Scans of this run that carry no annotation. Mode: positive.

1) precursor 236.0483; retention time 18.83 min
90.9465:23 106.9947:26 124.9995:51 134.9904:25 145.0140:20 151.9471:19 152.9964:63 153.9619:32 158.9774:29 175.0156:34 176.9812:100 194.9881:29 194.9954:31 200.0009:20

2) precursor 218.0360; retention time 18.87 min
89.9407:12 100.9687:24 116.9614:18 118.9428:30 130.9810:15 132.9944:34 136.9534:30 146.9988:10 148.9914:56 153.9559:33 158.9776:22 162.9695:21 164.9797:10 176.9848:100

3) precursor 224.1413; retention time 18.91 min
91.0532:95 92.0591:26 93.0700:59 118.0426:14 119.0462:37 121.0677:76 128.9601:12 135.0558:13 144.9975:12 149.0274:32 161.9959:12 165.0543:100 166.0581:11 184.9628:14

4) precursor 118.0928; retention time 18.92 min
84.8860:18 87.0034:100 105.0397:94 106.0210:55 107.0195:36 114.9447:36

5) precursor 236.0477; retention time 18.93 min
106.9924:74 114.9842:44 118.0875:26 125.0070:70 128.0768:27 134.9865:47 135.9487:52 148.9955:40 152.9951:50 158.9745:44 175.0169:100 176.9751:40 176.9846:63 177.9842:51

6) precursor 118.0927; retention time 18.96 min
106.9388:68 114.0438:100 114.9742:68 115.9398:76

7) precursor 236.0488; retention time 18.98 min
88.9735:23 97.0083:46 106.9949:35 117.9611:20 125.0039:100 132.9929:42 136.9640:37 152.9983:63 153.9824:21 161.9834:33 176.9839:98 193.0034:22 194.9201:21 194.9925:62

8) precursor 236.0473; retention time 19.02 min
85.0285:15 90.9489:23 106.9958:21 125.0030:74 125.0130:39 133.9958:16 135.9472:22 148.9821:17 149.0681:17 151.0145:15 153.9862:16 176.9848:100 178.9969:16 193.0289:15

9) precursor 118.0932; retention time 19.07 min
96.9703:74 102.9556:64 105.0413:79 105.0554:76 107.1209:26 113.9637:52 114.0454:100

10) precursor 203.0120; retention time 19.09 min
72.9373:29 84.9609:81 90.9481:47 119.9429:26 125.0013:30 136.9532:63 136.9631:51 148.9840:22 150.9674:21 159.9706:100 161.0989:25 163.9697:34 176.9954:26 190.9883:25

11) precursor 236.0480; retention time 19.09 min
90.9475:21 97.0050:18 106.9940:33 114.9857:14 117.9461:18 119.0693:16 120.0200:16 125.0022:100 125.0102:23 135.9460:15 158.9706:15 163.0536:15 176.9859:29 193.0312:63

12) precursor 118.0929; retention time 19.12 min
88.9330:65 96.0289:74 100.0776:28 113.9633:100 114.0438:49

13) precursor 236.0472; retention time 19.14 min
106.9923:60 107.0037:14 125.0024:100 130.0070:14 153.0028:23 153.9562:28 172.0028:16 175.0194:28 176.9835:35 176.9954:17 177.9854:31 192.9417:14 193.0297:46 202.9670:15

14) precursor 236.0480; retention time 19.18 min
97.0110:13 106.9926:41 125.0021:100 130.9793:19 134.9851:12 135.9677:16 147.0192:13 152.9931:17 165.9904:14 167.0123:11 175.0130:44 176.9845:45 193.0313:27 194.9942:12

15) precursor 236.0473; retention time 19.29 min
117.9583:36 125.0034:73 130.9740:22 135.9412:36 136.9500:27 143.0144:34 163.9686:25 175.0181:94 176.9838:100 193.0311:54 195.0355:23 195.0483:24 200.0061:37 211.9426:26

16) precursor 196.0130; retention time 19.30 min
79.0521:19 88.9533:21 89.0385:27 107.1193:7 108.0561:22 113.9669:15 125.0030:26 135.0432:100 136.0504:19 136.0718:21 151.1236:23 166.9272:22 174.9951:13 194.1024:31

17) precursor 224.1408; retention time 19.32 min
79.0569:22 81.0586:13 90.0452:16 91.0515:26 91.0565:27 93.0704:30 97.0050:16 119.0529:29 121.0667:51 149.0258:22 165.0558:100 165.0682:15 166.0586:30 179.0072:13

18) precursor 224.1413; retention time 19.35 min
91.0537:92 93.0649:42 93.0722:65 103.0706:13 119.0476:14 121.0676:28 125.9616:13 149.0233:14 155.0233:14 165.0551:100 165.0676:46 166.0522:14 166.0838:14 196.9772:15

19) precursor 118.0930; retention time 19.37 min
91.0547:100 115.0054:87

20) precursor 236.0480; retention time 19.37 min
90.9495:22 106.9913:70 125.0013:92 131.0144:24 134.9812:21 134.9900:22 136.9545:42 152.9959:35 174.9870:23 175.0202:44 176.0274:20 176.9852:100 179.0215:20 193.0286:65

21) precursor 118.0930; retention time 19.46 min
87.0048:52 97.0487:54 98.0193:56 105.0350:54 105.0585:60 111.9864:100 113.9163:16 113.9646:73 114.0487:16 114.1223:19

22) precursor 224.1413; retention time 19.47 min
79.0534:13 91.0533:42 93.0699:59 103.0551:12 108.0498:13 118.0417:18 119.0543:14 121.0638:28 124.1010:12 165.0568:100 166.0537:20 166.0680:11 204.9411:12 206.0801:14

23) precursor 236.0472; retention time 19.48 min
89.9668:12 106.9927:40 125.0034:100 130.0157:12 133.0248:14 151.9622:12 152.9984:28 153.0132:13 153.9551:23 153.9729:19 175.0133:22 176.9874:74 179.0002:23 193.0297:45

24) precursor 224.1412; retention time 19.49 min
78.0481:13 81.0752:12 91.0535:79 92.0588:45 93.0698:66 93.0760:37 119.0528:22 121.0618:38 121.0699:32 134.9829:23 150.0255:18 151.1142:12 165.0553:100 165.0762:27

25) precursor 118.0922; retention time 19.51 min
77.9169:49 77.9251:37 84.9396:54 96.0335:52 100.9309:9 113.9596:100 114.0405:54

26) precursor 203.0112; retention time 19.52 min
84.9592:100 105.0821:31 118.9708:29 130.9828:25 131.9736:37 136.9512:71 148.9834:65 149.0064:27 152.9886:29 159.9723:45 161.0989:32 163.9717:29 165.0634:25 176.9905:31

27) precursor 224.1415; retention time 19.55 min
91.0521:78 93.0698:100 95.0459:15 102.9463:14 103.0535:23 121.0646:59 139.0179:14 149.0233:14 155.9796:14 156.0963:17 157.9859:14 164.9867:16 165.0577:71 166.0583:39

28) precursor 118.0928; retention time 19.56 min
72.0497:12 91.9464:7 100.1189:9 102.0675:14 105.0381:67 105.0412:100 106.9419:19 113.9621:26 114.0552:33

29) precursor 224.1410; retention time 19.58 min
77.0384:10 79.0575:17 89.0370:10 91.0562:51 92.0599:20 93.0698:20 103.0535:11 119.0452:26 121.0621:29 129.0436:12 165.0560:100 166.0542:15 166.0759:15 201.9389:11

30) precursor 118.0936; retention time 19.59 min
72.0796:13 87.0420:14 88.9330:30 105.0381:44 105.9091:13 106.9397:100 109.0466:17 115.9216:17

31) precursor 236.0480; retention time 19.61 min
106.9918:33 117.9596:34 125.0044:100 125.0338:21 132.9934:33 135.9986:23 149.0102:20 149.9580:35 158.9726:27 162.9676:38 175.0177:64 176.9815:69 193.0325:25 193.0486:34

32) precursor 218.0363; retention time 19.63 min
72.9354:15 107.9496:11 118.9433:15 125.0028:18 132.9950:27 133.9516:10 136.9540:12 148.9907:49 153.9529:30 154.9623:11 158.9772:17 159.9690:13 176.9874:100 177.0007:27

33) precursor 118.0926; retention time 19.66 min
97.0337:100 105.0350:94 114.0438:79

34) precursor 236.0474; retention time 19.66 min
90.9437:20 100.9678:18 102.9510:18 106.9815:20 106.9948:44 125.0032:44 134.9865:19 135.0096:20 149.0046:21 152.9958:49 172.9417:20 176.9874:100 193.0266:59 193.0545:18

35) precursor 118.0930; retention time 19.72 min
83.0136:71 88.9172:34 91.0649:82 97.0472:97 98.9125:24 105.0366:100 109.0226:87

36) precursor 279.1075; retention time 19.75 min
118.9418:23 135.9445:14 136.9525:14 149.0246:53 150.0245:10 153.9566:31 158.9766:21 162.9695:14 176.9845:100 179.0004:27 196.0014:11 203.0015:36 205.0130:12 219.0563:9

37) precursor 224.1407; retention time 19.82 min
90.0408:11 91.0545:26 91.0634:12 93.0702:52 93.0817:21 97.0623:11 105.0427:15 113.9637:14 121.0679:25 163.0634:11 165.0598:100 166.0575:28 181.0406:14 222.1151:13

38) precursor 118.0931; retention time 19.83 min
88.9576:52 91.9817:38 98.1315:31 111.9851:100

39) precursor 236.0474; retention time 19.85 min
106.9937:88 120.9602:29 125.0024:71 134.9580:21 136.9550:56 139.0667:20 152.9973:51 153.9577:20 158.9668:21 162.9696:21 175.0169:60 176.9847:100 193.0300:73 209.1040:21

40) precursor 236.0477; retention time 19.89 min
97.0050:20 106.9897:58 125.0018:100 134.9847:23 143.0135:24 151.0013:21 152.9977:35 153.9577:37 155.9892:19 158.9727:28 176.9849:88 178.9983:32 193.0281:39 194.9975:25

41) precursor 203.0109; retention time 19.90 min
84.9615:100 85.9613:17 108.9587:15 119.9496:16 131.9745:27 132.9595:16 134.9776:16 136.9572:17 148.9595:23 159.0015:16 165.0477:16 177.9805:34 195.0077:18 201.0067:18

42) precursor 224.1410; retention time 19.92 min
79.0548:10 79.0725:11 84.9594:11 91.0549:49 93.0690:100 94.0872:10 121.0653:30 163.0380:10 165.0558:81 165.0791:10 166.0581:10 171.0124:11 179.1383:10 179.9691:11

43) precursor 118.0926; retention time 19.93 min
95.9735:26 96.0365:61 105.0381:92 114.0830:15 116.0354:47 118.0961:100

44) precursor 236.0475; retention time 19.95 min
102.9448:30 106.9909:100 125.0002:73 130.0070:26 153.0019:43 158.9758:45 175.0214:59 175.0362:38 176.9807:59 176.9839:91 176.9877:57 177.0163:37 193.0293:84 225.8863:27

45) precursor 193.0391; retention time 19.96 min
107.0021:12 107.0512:12 107.0623:11 113.9669:7 120.9947:12 125.0047:9 133.0654:9 135.0459:100 148.1127:10 150.9712:9 165.9398:10 169.0343:10 176.1228:9 188.9270:10

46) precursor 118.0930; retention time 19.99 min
90.9014:64 96.0275:100 113.9620:59

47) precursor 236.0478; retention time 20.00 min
90.9473:22 106.9927:46 125.0024:34 134.9538:22 152.9955:34 153.0076:14 153.9551:24 175.0194:18 176.9755:21 176.9865:100 193.0247:33 193.0341:23 194.9904:18 233.9217:16

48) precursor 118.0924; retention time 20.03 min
70.0305:16 85.0060:100 91.0547:78 96.0335:70 105.0381:92 108.1469:24 110.0962:46

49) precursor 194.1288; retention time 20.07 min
102.8811:12 106.0667:26 107.0463:51 125.0047:18 128.0594:25 133.0089:19 135.0450:100 135.9718:16 136.0478:45 138.0665:61 142.9732:13 150.9693:11 151.9377:16 176.9853:12

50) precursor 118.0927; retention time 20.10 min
94.9459:84 105.0366:100 111.9851:68

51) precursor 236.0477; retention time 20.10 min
90.9484:35 97.0095:18 102.0536:23 124.9945:41 125.0033:94 135.9825:22 150.9825:19 152.9952:20 158.9687:19 160.9610:20 175.0202:40 176.9855:100 193.0268:58 207.0900:19
